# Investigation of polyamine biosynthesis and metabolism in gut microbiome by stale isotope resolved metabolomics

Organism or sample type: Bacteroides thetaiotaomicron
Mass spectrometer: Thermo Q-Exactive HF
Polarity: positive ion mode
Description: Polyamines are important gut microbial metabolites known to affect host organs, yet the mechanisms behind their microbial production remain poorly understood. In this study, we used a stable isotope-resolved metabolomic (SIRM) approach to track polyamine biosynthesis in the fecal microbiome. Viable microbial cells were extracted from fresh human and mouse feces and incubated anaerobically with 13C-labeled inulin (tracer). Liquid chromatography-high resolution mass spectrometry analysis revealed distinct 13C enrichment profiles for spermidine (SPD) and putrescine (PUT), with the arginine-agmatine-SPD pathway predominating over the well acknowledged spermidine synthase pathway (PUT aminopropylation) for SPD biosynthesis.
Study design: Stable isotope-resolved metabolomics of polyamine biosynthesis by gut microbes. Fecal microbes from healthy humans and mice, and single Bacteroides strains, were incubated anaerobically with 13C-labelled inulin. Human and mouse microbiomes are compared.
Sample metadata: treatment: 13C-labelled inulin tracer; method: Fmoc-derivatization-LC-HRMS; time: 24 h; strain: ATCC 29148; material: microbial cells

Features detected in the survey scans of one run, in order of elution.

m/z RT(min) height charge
98.5125 1.67 1.5e6 -
130.9666 1.67 7.3e5 -
102.0135 1.68 7.3e6 -
121.0650 1.68 1.7e6 -
88.0237 1.68 8.0e5 -
177.0340 1.71 8.0e5 -
116.0345 1.73 5.9e6 -
205.0289 1.74 1.8e6 -
97.0081 1.75 2.4e6 -
84.9603 1.75 2.2e6 -
86.0606 1.75 1.1e6 -
116.0345 1.81 5.0e6 -
84.9603 1.84 2.1e6 -
148.0186 1.88 4.2e6 -
125.9865 1.88 3.0e6 -
88.0237 1.89 9.3e5 -
90.5264 1.99 5.0e6 -
187.1442 2.00 1.1e6 1
148.0186 2.01 4.3e6 -
84.9603 2.01 2.5e6 -
198.0010 2.01 2.0e6 -
113.9640 2.01 1.5e6 -
139.0867 2.01 8.9e5 -
222.9611 2.01 7.9e5 -
230.0483 2.01 7.4e5 -
98.5125 2.02 1.5e6 -
88.0237 2.02 9.0e5 -
82.5377 2.04 1.9e6 -
84.9603 2.05 2.4e6 -
79.0185 2.06 1.3e6 -
97.0081 2.09 2.4e6 -
106.9923 2.10 1.3e6 -
139.9822 2.10 1.0e6 -
98.5125 2.11 1.5e6 -
90.5264 2.12 5.3e6 -
121.0651 2.13 1.5e6 -
228.1344 2.15 8.5e5 -
195.1130 2.18 1.6e6 -
88.0237 2.19 1.0e6 -
146.0601 2.20 1.1e6 1
